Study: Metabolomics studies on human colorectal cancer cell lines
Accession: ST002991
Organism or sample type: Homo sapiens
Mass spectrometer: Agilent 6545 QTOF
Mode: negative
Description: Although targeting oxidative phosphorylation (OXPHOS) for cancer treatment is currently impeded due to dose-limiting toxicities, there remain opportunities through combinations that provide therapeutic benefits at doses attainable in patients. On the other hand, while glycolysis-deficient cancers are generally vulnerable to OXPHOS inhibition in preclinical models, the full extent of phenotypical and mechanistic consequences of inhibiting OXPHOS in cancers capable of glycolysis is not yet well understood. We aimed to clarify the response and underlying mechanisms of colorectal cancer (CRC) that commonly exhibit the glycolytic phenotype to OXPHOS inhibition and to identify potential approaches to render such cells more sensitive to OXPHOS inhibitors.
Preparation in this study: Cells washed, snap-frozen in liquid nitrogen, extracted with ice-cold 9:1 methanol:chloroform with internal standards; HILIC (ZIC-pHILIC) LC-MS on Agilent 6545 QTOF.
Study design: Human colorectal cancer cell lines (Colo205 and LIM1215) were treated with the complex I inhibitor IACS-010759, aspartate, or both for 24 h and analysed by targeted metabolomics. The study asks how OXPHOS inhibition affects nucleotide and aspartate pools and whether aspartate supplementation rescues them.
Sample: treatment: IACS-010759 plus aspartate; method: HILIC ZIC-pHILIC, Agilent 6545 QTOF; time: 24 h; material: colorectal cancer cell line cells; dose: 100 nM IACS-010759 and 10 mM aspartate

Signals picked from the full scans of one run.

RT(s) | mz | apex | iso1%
982 | 472.181 | 2.0e3 | -
982 | 458.177 | 1.0e4 | -
982 | 101.025 | 5.2e3 | -
982 | 231.116 | 4.8e3 | -
982 | 60.010 | 3.4e3 | -
982 | 603.985 | 2.4e3 | -
983 | 231.097 | 9.5e3 | 13
983 | 219.069 | 8.6e3 | 22
983 | 458.200 | 5.0e3 | -
983 | 472.156 | 3.5e3 | -
983 | 438.982 | 2.1e3 | -
983 | 491.078 | 2.1e3 | -
984 | 259.056 | 7.0e3 | -
984 | 242.074 | 6.2e3 | -
984 | 120.054 | 5.4e3 | -
984 | 350.059 | 4.6e3 | -
984 | 417.186 | 4.5e3 | -
984 | 701.086 | 3.4e3 | -
984 | 372.020 | 3.3e3 | -
984 | 223.170 | 2.9e3 | -
984 | 417.209 | 2.4e3 | -
984 | 469.095 | 2.0e3 | -
984 | 361.028 | 4.9e3 | -
984 | 79.958 | 3.4e3 | -
984 | 459.181 | 2.8e3 | -
984 | 267.159 | 2.7e3 | -
984 | 242.101 | 2.7e3 | -
984 | 333.057 | 2.5e3 | -
984 | 469.943 | 2.5e3 | -
984 | 329.118 | 2.4e3 | -
984 | 311.188 | 2.2e3 | -
984 | 187.063 | 2.2e3 | -
984 | 257.077 | 2.1e3 | -
985 | 350.039 | 9.1e3 | -
985 | 329.087 | 4.6e3 | -
986 | 252.014 | 4.7e3 | -
986 | 360.009 | 2.9e3 | -
986 | 1030.148 | 2.7e3 | 40
986 | 361.006 | 9.9e3 | -
986 | 161.061 | 9.3e3 | -
